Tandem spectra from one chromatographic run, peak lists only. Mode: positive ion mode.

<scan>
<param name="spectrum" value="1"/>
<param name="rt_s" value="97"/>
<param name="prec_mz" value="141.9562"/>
<mz>128.9606 128.9372 128.0502 127.0519 126.0441 120.9781 118.0633 117.0597 116.0588 115.0535 104.0475 100.9420 100.9312 98.9518 97.9655 97.9296 97.0742 95.9419</mz>
<abundance>12.23 38.87 15.36 35.42 18.49 10.03 19.12 52.34 15.05 100.00 16.30 16.93 12.85 18.81 23.19 10.03 10.66 14.73</abundance>
</scan>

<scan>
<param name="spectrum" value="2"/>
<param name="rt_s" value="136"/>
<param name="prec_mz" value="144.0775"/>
<mz>144.0791 142.0640 129.0542 128.0490 127.0528 118.0612 117.0562 116.0577 115.0526 103.0520 102.0443</mz>
<abundance>93.95 17.97 3.51 9.77 11.96 7.67 61.08 15.93 100.00 5.85 3.67</abundance>
</scan>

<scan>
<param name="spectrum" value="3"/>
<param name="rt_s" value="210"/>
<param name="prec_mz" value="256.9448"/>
<mz>256.9468 253.1804 252.9413 251.8536 205.1337 181.1585 169.1332 163.0568 147.1099 130.1040 130.0844 130.0635 129.1008 120.0785 101.1040 97.0981 97.0634 95.0828</mz>
<abundance>46.51 4.82 6.73 5.18 4.45 6.49 6.20 5.62 7.98 11.15 12.46 6.26 100.00 6.05 7.37 4.68 9.04 6.40</abundance>
</scan>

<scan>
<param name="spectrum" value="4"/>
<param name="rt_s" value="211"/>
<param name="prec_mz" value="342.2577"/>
<mz>275.2098 257.1968 244.1640 205.1340 188.0932 185.0775 181.1356 147.0768 130.1022 130.0850 129.1009 128.0696 120.0791 111.0908 110.0667 100.0738 97.0994 95.0835</mz>
<abundance>4.93 12.18 7.07 6.18 7.76 7.07 5.02 4.83 9.48 7.39 100.00 28.83 6.00 7.86 15.81 6.32 12.23 9.02</abundance>
</scan>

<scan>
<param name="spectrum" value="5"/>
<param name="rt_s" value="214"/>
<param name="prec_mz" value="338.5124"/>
<mz>312.1524 298.1557 245.1295 244.1647 244.1289 240.1248 233.1284 226.1545 226.1284 188.0905 171.1133 170.0816 147.1116 147.0756 143.1170 130.0851 129.1008 110.0696</mz>
<abundance>13.85 12.18 15.00 75.24 100.00 14.89 13.53 11.91 23.55 16.89 22.69 20.20 22.56 17.63 88.72 12.21 41.02 40.11</abundance>
</scan>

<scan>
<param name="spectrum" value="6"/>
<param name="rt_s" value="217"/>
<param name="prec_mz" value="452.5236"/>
<mz>452.5227 450.2223 447.2338 437.8585 437.5172 437.1914 434.1869 422.8383 413.1948 391.1595 390.8239 384.8162 302.1353 229.1177 188.1107 187.1077 170.0774 106.0484</mz>
<abundance>100.00 2.89 3.37 2.97 2.89 4.91 3.34 3.00 3.00 3.59 4.03 2.71 4.32 6.38 3.63 16.31 3.23 3.00</abundance>
</scan>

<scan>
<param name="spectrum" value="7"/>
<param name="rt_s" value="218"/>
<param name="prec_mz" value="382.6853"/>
<mz>264.1336 259.0775 245.1289 244.1655 217.1343 213.0866 196.0609 195.0778 185.0906 181.0982 167.0814 147.1116 139.0860 130.0858 129.1008 120.0790 110.0705 102.0533</mz>
<abundance>15.58 20.03 10.60 100.00 20.98 11.33 31.93 20.25 14.92 12.06 46.48 31.01 12.06 15.14 30.64 12.94 16.96 28.30</abundance>
</scan>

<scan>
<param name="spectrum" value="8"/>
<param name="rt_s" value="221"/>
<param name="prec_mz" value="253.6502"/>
<mz>240.1714 193.1342 156.0764 151.9898 151.0847 144.0808 135.0915 132.0780 130.0871 130.0649 129.1010 120.0799 110.0690 107.0839 103.0544 100.0743 97.0616 95.0478</mz>
<abundance>18.55 99.07 35.52 20.75 36.47 36.79 18.55 18.87 46.85 38.06 100.00 18.55 95.26 18.24 27.37 22.64 31.45 24.52</abundance>
</scan>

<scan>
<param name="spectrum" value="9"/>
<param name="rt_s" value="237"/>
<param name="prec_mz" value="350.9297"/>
<mz>350.9306 348.2661 347.9337 347.2648 346.9307 345.2561 341.9227 341.2560 279.1154 257.1969 251.1207 217.0817 212.1399 170.0804 130.0844 129.1010 106.0479 101.0686</mz>
<abundance>61.72 3.59 8.20 77.88 100.00 8.19 5.74 12.84 6.25 6.44 5.11 3.68 6.06 4.77 3.86 29.20 6.10 4.34</abundance>
</scan>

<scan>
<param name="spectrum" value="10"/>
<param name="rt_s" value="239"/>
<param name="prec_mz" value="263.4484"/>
<mz>260.9515 258.1847 257.1967 256.1931 253.1890 252.9379 240.1707 222.1595 186.1242 147.1125 141.1013 130.1035 130.0851 129.1009 109.0995 105.0683 101.1054 95.0836</mz>
<abundance>4.52 3.48 14.78 3.85 4.59 9.50 5.12 5.01 4.20 8.48 3.49 6.34 9.59 100.00 4.96 3.59 5.99 10.77</abundance>
</scan>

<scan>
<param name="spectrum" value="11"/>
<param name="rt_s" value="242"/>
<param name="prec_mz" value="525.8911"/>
<mz>525.8923 524.3074 315.1738 314.1710 217.1176 211.1435</mz>
<abundance>35.40 37.16 18.03 100.00 9.75 6.88</abundance>
</scan>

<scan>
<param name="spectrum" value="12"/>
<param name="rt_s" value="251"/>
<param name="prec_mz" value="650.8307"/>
<mz>650.8300 649.3183 648.3765 648.3263 647.8034 646.3309 641.2991 625.3132 596.9640 596.6196 492.5936 492.2556 442.2965 441.2957 341.1862 314.1695 314.1312 244.1278</mz>
<abundance>49.46 24.73 26.03 20.61 29.71 24.73 33.18 19.09 62.89 21.47 28.86 62.06 26.46 100.00 20.39 78.76 34.72 45.56</abundance>
</scan>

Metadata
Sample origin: Xenorhabdus
Acquired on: impact
Preparation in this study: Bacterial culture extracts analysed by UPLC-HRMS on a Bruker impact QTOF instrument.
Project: Xenorhabdus Photorhabdus GoetheUni
Tags: Xenorhabdus, Photorhabus
MassIVE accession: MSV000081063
